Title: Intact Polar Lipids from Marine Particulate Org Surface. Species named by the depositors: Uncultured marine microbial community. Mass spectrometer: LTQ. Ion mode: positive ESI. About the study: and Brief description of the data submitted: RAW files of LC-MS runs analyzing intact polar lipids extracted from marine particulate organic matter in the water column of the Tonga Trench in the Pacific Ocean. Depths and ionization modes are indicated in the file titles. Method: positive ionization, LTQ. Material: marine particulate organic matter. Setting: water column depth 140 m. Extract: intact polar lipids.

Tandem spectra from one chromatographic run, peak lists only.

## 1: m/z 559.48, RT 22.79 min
236.0755, 7%
237.1271, 2%
540.4960, 75%
541.4769, 100%
542.5392, 17%

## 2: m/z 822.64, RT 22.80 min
236.0624, 10%
482.4461, 42%
483.4108, 9%
500.4112, 24%
501.4246, 6%
540.4860, 93%
541.4195, 32%
558.4422, 100%
559.4490, 30%
696.3765, 2%

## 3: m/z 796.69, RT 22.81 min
236.1287, 10%
456.3651, 38%
457.4633, 9%
474.3712, 19%
475.4942, 6%
512.4517, 2%
530.4585, 2%
540.4440, 79%
541.4520, 24%
558.4892, 100%
559.5474, 26%

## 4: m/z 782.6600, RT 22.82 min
236.1433, 10%
442.3731, 38%
443.3879, 8%
460.4065, 20%
461.4490, 4%
540.4366, 82%
541.4417, 27%
558.4736, 100%
559.5673, 28%

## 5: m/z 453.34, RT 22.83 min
209.1346, 4%
322.2484, 25%
323.2266, 5%
340.2784, 3%
435.3368, 100%
436.3161, 25%

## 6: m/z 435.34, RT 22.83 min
208.1149, 2%
209.1073, 17%
210.1180, 3%
226.1346, 6%
227.1866, 2%
321.3912, 12%
322.2142, 100%
323.3080, 15%
339.2959, 7%
417.2892, 4%

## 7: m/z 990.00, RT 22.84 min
320.0280, 15%
386.2305, 9%
528.4055, 26%
546.3427, 30%
582.5491, 7%
608.5656, 12%
626.4521, 11%
629.2565, 9%
641.1964, 7%
660.6333, 7%
662.4795, 11%
664.3862, 8%
678.2352, 30%
679.2298, 18%
680.4483, 20%
704.6379, 10%
710.1021, 39%
711.3318, 23%
712.2911, 12%
713.2256, 9%
775.5085, 100%
794.2730, 22%
795.6635, 19%
796.5981, 9%
837.6966, 9%
889.3957, 7%
912.6131, 8%
929.7234, 8%
944.6279, 14%
953.6182, 12%
956.5467, 13%
958.6198, 10%
961.8555, 9%
970.5794, 18%
971.4951, 28%
972.5327, 12%

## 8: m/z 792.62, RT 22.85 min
236.0850, 14%
452.3260, 6%
470.3175, 3%
479.3430, 3%
480.4136, 8%
496.4213, 99%
497.4228, 27%
498.3940, 8%
499.3437, 2%
510.3156, 3%
512.4989, 13%
513.4911, 10%
514.3400, 76%
515.4399, 18%
528.4472, 2%
530.4642, 18%
531.4921, 8%
540.4703, 10%
541.3784, 2%
558.4781, 13%
559.6264, 5%
603.5468, 2%
649.5927, 10%
650.4529, 81%
651.4871, 100%
652.5561, 11%
775.0605, 2%

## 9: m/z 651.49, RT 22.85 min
178.9706, 8%
180.9972, 15%
183.0685, 12%
186.1461, 9%
188.7844, 10%
195.1183, 11%
197.1442, 23%
198.1525, 9%
199.2397, 13%
201.0999, 8%
209.1538, 16%
211.1644, 16%
212.2130, 7%
213.0753, 8%
215.1082, 20%
221.1884, 7%
222.9916, 20%
227.1973, 9%
249.2129, 11%
253.1663, 7%
265.3314, 24%
266.2244, 10%
267.1428, 20%
293.2949, 8%
298.2063, 10%
307.3091, 7%
312.2157, 7%
321.2885, 6%
325.1391, 13%
339.3284, 67%
340.3989, 74%
341.3427, 100%
349.1047, 7%
365.3971, 10%
367.2353, 26%
368.2520, 8%

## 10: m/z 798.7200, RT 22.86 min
236.1123, 11%
237.1597, 4%
456.3417, 24%
457.3729, 30%
458.4173, 6%
474.3979, 13%
475.3719, 16%
476.3967, 3%
540.4767, 39%
541.4902, 80%
542.4636, 15%
558.4572, 43%
559.4557, 100%
560.4794, 20%
561.5566, 2%

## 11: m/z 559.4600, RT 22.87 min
236.1375, 6%
540.4155, 47%
541.4368, 100%
542.4649, 14%

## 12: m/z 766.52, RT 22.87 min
236.0716, 9%
452.4104, 2%
453.3142, 2%
454.3686, 32%
455.3818, 6%
472.2975, 27%
473.3658, 5%
482.4000, 2%
483.4185, 3%
500.4856, 3%
501.4826, 2%
502.4563, 3%
512.4303, 48%
513.4616, 14%
530.4308, 52%
531.4230, 14%
624.3945, 19%
625.4816, 100%

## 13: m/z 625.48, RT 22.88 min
169.0998, 4%
171.0343, 5%
178.0746, 6%
181.1875, 7%
183.1573, 8%
185.1055, 8%
189.1238, 7%
192.0059, 6%
194.8188, 5%
197.1923, 12%
198.9951, 9%
203.1520, 9%
211.2372, 9%
213.0704, 6%
215.0515, 8%
225.0340, 15%
227.1089, 7%
229.0889, 4%
233.2313, 6%
239.0975, 15%
249.0421, 7%
253.1959, 9%
257.2889, 5%
267.1562, 10%
295.1984, 13%
309.2677, 10%
311.0949, 4%
313.2435, 100%
314.2275, 5%
339.2925, 39%
341.3596, 34%
351.3840, 4%
367.2664, 4%
369.2867, 6%
385.3264, 7%
606.4650, 4%

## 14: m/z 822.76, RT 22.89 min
236.0877, 8%
481.4242, 3%
482.3921, 42%
483.3896, 11%
499.7158, 2%
500.4183, 22%
501.4755, 7%
540.4893, 90%
541.4772, 31%
558.4471, 100%
559.4462, 34%
696.3708, 2%

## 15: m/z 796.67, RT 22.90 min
236.2103, 10%
456.3633, 42%
457.3950, 9%
474.3715, 23%
475.4391, 6%
484.4749, 2%
512.4742, 2%
530.4891, 2%
540.4389, 89%
541.4796, 27%
558.4820, 100%
559.5317, 32%

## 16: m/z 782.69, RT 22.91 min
236.0900, 11%
442.3615, 39%
443.3559, 8%
460.3717, 20%
461.3354, 4%
540.4914, 89%
541.4534, 26%
558.4442, 100%
559.4726, 29%

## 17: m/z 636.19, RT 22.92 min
336.2546, 10%
337.2567, 4%
441.9344, 3%
493.4333, 4%
494.5823, 24%
495.4369, 87%
603.2418, 4%
617.2255, 22%
618.3185, 100%
619.4055, 30%

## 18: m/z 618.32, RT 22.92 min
176.9886, 15%
178.0498, 13%
221.0844, 30%
236.1296, 21%
247.2411, 22%
248.1476, 33%
255.0822, 21%
261.1508, 17%
265.1726, 40%
274.1465, 18%
279.1613, 15%
291.1288, 100%
292.2010, 65%
300.1549, 20%
305.0482, 13%
309.1709, 18%
316.3232, 31%
317.2939, 20%
318.3901, 85%
319.0949, 13%
335.1519, 63%
336.0859, 34%
384.3059, 20%
385.4121, 16%
386.3813, 90%
404.2542, 16%
456.3391, 40%
457.3424, 15%
491.2156, 30%
492.2364, 59%
529.3299, 28%
530.2442, 49%
573.4033, 30%
574.4167, 34%
590.5137, 17%
600.6340, 32%

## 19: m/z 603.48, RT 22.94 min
163.0947, 5%
165.0329, 6%
175.2010, 3%
187.0802, 5%
188.9472, 5%
191.1052, 11%
193.1580, 4%
201.0135, 5%
205.2543, 5%
215.1719, 6%
233.2124, 38%
247.2601, 30%
251.1664, 55%
261.1667, 21%
265.2469, 100%
277.1385, 4%
279.2848, 82%
303.2558, 8%
307.1587, 19%
309.2764, 5%
313.2695, 6%
314.3441, 6%
317.2981, 7%
321.3269, 39%
323.2971, 6%
325.3127, 8%
335.3287, 60%
340.2377, 4%
351.0775, 6%
353.2748, 14%
369.2154, 10%
417.5071, 5%
511.3398, 15%
529.4627, 55%
547.4747, 19%
585.6970, 6%

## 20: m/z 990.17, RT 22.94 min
508.3889, 11%
528.3478, 45%
546.4531, 35%
547.5799, 15%
562.4237, 18%
578.4799, 14%
583.2115, 17%
602.5705, 16%
626.6433, 17%
643.3742, 15%
661.0228, 11%
662.4781, 62%
663.3844, 15%
677.2467, 16%
678.2604, 15%
679.2729, 11%
680.4415, 30%
692.3404, 14%
709.6757, 22%
710.3779, 55%
711.4142, 57%
712.4274, 12%
775.0370, 20%
775.6623, 100%
795.4741, 19%
796.6536, 45%
841.2928, 11%
924.8871, 13%
946.6516, 11%
953.3074, 12%
956.4809, 24%
958.4812, 13%
970.6223, 26%
971.5767, 50%
972.6294, 19%
973.5752, 17%

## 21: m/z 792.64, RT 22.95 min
236.2083, 16%
452.4495, 6%
453.4630, 2%
470.3064, 3%
478.4103, 3%
479.4220, 5%
480.4011, 8%
481.4442, 2%
496.4098, 100%
497.3561, 32%
498.3981, 6%
510.5283, 3%
512.3929, 19%
513.4321, 10%
514.4050, 89%
515.4993, 23%
528.3768, 4%
530.4240, 18%
531.4562, 13%
540.4595, 14%
541.4540, 3%
558.4295, 13%
559.4417, 3%
649.6481, 9%
650.5598, 94%
651.5256, 58%
652.5051, 2%

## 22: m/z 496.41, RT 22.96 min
144.0479, 100%
144.9514, 10%
162.0297, 15%
200.0272, 42%
200.9692, 3%
218.1552, 6%
279.2787, 5%
409.3412, 53%
410.3184, 10%
452.4373, 83%
453.5368, 19%
478.4854, 25%
479.4361, 20%

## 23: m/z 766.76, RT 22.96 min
236.1242, 15%
237.2200, 2%
452.3595, 5%
453.4909, 7%
454.3976, 44%
455.3979, 9%
470.2626, 3%
471.3944, 4%
472.3783, 34%
473.4673, 6%
474.4724, 2%
482.4279, 6%
483.4698, 5%
484.4525, 5%
500.4199, 7%
501.3580, 5%
502.4112, 4%
512.3881, 71%
513.4332, 30%
514.5717, 3%
528.4301, 3%
530.4361, 81%
531.5086, 34%
532.5685, 2%
623.6308, 5%
624.6354, 57%
625.5108, 100%
626.4915, 8%

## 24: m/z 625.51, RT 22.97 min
170.9963, 5%
181.2258, 6%
183.0731, 8%
185.1307, 7%
186.9738, 6%
189.0832, 6%
195.1118, 6%
197.0818, 8%
199.0916, 8%
201.1952, 8%
202.0910, 4%
203.0899, 10%
206.9978, 5%
209.1892, 5%
211.0598, 10%
213.1521, 10%
215.1599, 7%
225.0558, 7%
239.1949, 11%
241.2020, 9%
242.1796, 5%
249.0868, 5%
251.3077, 5%
295.0284, 6%
313.3135, 100%
314.3063, 22%
333.2321, 4%
339.2357, 42%
340.3931, 7%
341.3766, 35%
351.3176, 5%
367.3512, 8%
368.2111, 6%
369.1913, 9%
533.1282, 4%
551.5506, 5%

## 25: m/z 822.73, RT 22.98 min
236.1133, 9%
481.3358, 3%
482.3810, 42%
483.3456, 10%
499.7374, 4%
500.4412, 21%
501.4071, 5%
540.4615, 89%
541.4521, 31%
558.4771, 100%
559.4498, 34%
560.4801, 3%
696.4990, 3%

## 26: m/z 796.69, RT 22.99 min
236.1291, 12%
456.3686, 41%
457.3372, 11%
474.3660, 21%
475.4088, 4%
512.5078, 3%
530.3630, 2%
531.5074, 2%
540.4577, 87%
541.4656, 27%
558.4780, 100%
559.4771, 29%

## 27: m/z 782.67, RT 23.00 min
236.0793, 12%
442.3337, 40%
443.4062, 8%
460.3652, 19%
461.4406, 5%
540.4700, 86%
541.5329, 25%
558.4581, 100%
559.4627, 29%

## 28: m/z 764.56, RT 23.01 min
236.1059, 9%
452.3475, 23%
453.3514, 6%
470.3528, 13%
471.4144, 4%
482.3768, 16%
483.4596, 4%
500.4006, 15%
501.4386, 4%
512.4369, 44%
513.4872, 12%
530.4313, 54%
531.4642, 14%
623.4432, 100%
624.4407, 14%

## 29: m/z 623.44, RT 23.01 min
169.0806, 6%
171.1414, 7%
181.2308, 9%
183.0868, 16%
185.1361, 9%
187.1282, 8%
193.0515, 5%
195.0941, 12%
197.1192, 11%
199.1129, 11%
201.1966, 15%
207.0069, 6%
208.9924, 5%
211.1071, 14%
213.2162, 14%
221.1107, 14%
223.0864, 5%
224.9445, 7%
237.1387, 10%
239.2089, 9%
241.2704, 9%
247.1968, 8%
249.2429, 4%
251.1565, 6%
261.2163, 5%
267.2222, 5%
293.1290, 7%
297.1496, 9%
307.2419, 6%
311.2474, 15%
313.2267, 100%
314.3393, 8%
339.2325, 50%
367.2630, 12%
417.4692, 5%
439.5051, 6%

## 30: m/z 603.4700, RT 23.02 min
165.0818, 4%
173.1600, 3%
177.1869, 9%
181.0633, 4%
191.2453, 11%
201.2066, 6%
209.2073, 4%
223.1490, 6%
233.2234, 30%
237.2556, 10%
247.2168, 16%
251.1998, 44%
259.2032, 3%
261.2830, 28%
265.3065, 77%
279.1891, 100%
285.0660, 3%
303.1878, 4%
309.2535, 3%
317.3060, 6%
320.1835, 3%
321.3503, 21%
325.1526, 7%
335.3830, 61%
339.3857, 2%
353.3628, 18%
369.4393, 2%
373.3667, 3%
381.2842, 3%
493.4343, 6%
511.4658, 8%
529.5287, 39%
547.6147, 10%

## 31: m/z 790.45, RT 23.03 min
236.1923, 3%
476.3348, 3%
478.3619, 9%
479.3823, 2%
496.3752, 6%
512.4478, 18%
513.5173, 5%
530.3829, 20%
531.4621, 6%
649.4349, 100%

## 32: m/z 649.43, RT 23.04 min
177.9932, 3%
181.0591, 6%
183.0850, 8%
185.1737, 4%
190.9644, 3%
193.0657, 3%
195.1671, 5%
197.1246, 13%
199.1345, 7%
201.0433, 14%
207.1160, 4%
209.0632, 10%
211.1585, 13%
213.2077, 5%
215.2395, 3%
219.1881, 5%
221.0986, 3%
223.0326, 13%
225.1696, 10%
235.1102, 5%
239.2079, 4%
241.1436, 4%
249.0813, 4%
254.9688, 3%
257.1003, 4%
261.0012, 3%
263.1368, 3%
265.2645, 24%
277.1984, 3%
313.1565, 3%
321.2158, 6%
339.2841, 100%
365.4503, 3%
367.3254, 8%
387.2584, 4%
393.3202, 4%

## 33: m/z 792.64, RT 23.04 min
236.1634, 15%
452.3772, 7%
470.3677, 3%
478.4337, 3%
479.4061, 4%
480.3754, 9%
482.5087, 3%
496.3784, 100%
497.4376, 31%
498.4854, 4%
500.4594, 2%
510.4670, 4%
512.4022, 17%
513.4324, 12%
514.4409, 96%
515.3817, 21%
528.4520, 3%
530.4080, 19%
531.4144, 12%
540.4928, 8%
541.5272, 4%
558.4423, 12%
559.5399, 3%
649.6489, 9%
650.4999, 60%
651.4808, 36%
652.4788, 2%

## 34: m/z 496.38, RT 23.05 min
144.0017, 100%
145.0699, 7%
162.0708, 10%
200.0334, 31%
218.2751, 5%
236.0081, 2%
409.3522, 35%
410.4179, 8%
452.4552, 77%
453.4525, 22%
478.3618, 16%
479.4741, 26%

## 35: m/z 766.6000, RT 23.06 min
236.2042, 20%
237.1657, 4%
452.3784, 9%
453.4150, 13%
454.3766, 45%
455.3851, 11%
470.2388, 7%
471.4717, 10%
472.3522, 34%
473.4171, 7%
482.3779, 8%
483.4198, 9%
484.4380, 9%
500.3798, 9%
501.4755, 10%
502.4333, 7%
503.4351, 2%
512.4051, 84%
513.4225, 46%
514.5161, 6%
528.3705, 2%
530.4408, 100%
531.4698, 52%
532.4852, 6%
576.4750, 3%
623.5977, 9%
624.5677, 79%
625.5191, 70%
748.4094, 2%

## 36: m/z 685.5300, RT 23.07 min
341.0425, 20%
342.1341, 16%
343.1331, 13%
429.1696, 23%
430.0411, 17%
431.1390, 17%
432.3801, 84%
433.3574, 15%
434.4446, 8%
442.3578, 8%
445.6863, 18%
446.3919, 50%
447.3770, 16%
448.3667, 7%
456.4382, 8%
459.5424, 12%
460.4930, 100%
461.5589, 13%
462.4645, 8%
474.4073, 29%
476.2698, 8%
523.3710, 7%
543.4286, 17%
545.6387, 16%
561.5723, 10%
569.2927, 12%
625.1215, 8%
626.2709, 8%
643.7011, 13%
652.3638, 9%
654.4390, 7%
656.0060, 9%
666.2785, 16%
667.2407, 23%
668.2130, 20%
669.3172, 27%

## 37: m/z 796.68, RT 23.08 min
236.1206, 11%
456.3217, 39%
457.3622, 10%
474.3870, 20%
475.4403, 5%
512.4365, 2%
530.4783, 2%
531.5364, 2%
540.4784, 81%
541.4560, 25%
558.4419, 100%
559.4473, 31%

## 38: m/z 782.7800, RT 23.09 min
236.1079, 10%
442.3926, 36%
443.4610, 8%
460.3556, 22%
461.4504, 4%
540.4421, 81%
541.5635, 24%
558.4449, 100%
559.4872, 29%

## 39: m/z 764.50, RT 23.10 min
236.1947, 11%
452.2883, 25%
453.3655, 5%
470.3996, 14%
471.4100, 3%
482.3430, 17%
483.4462, 3%
500.4005, 15%
501.5041, 4%
512.4169, 49%
513.5118, 14%
530.4213, 54%
531.5034, 13%
623.4316, 100%
624.4706, 9%

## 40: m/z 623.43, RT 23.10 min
169.1043, 7%
171.0934, 8%
178.0526, 5%
179.0848, 5%
181.0636, 8%
183.0714, 9%
185.0979, 5%
187.1947, 4%
191.0674, 7%
195.1371, 6%
197.1554, 11%
199.0516, 6%
201.1556, 10%
207.1424, 9%
209.1402, 10%
211.1314, 11%
213.1835, 5%
220.9556, 6%
223.1552, 9%
225.0960, 5%
227.0695, 6%
228.8560, 7%
237.1962, 5%
239.1473, 8%
241.0904, 6%
247.2648, 4%
251.0889, 4%
253.1891, 8%
257.1400, 7%
267.2900, 5%
292.9558, 7%
311.2347, 6%
313.2446, 100%
339.2786, 32%
341.3524, 5%
367.3479, 15%
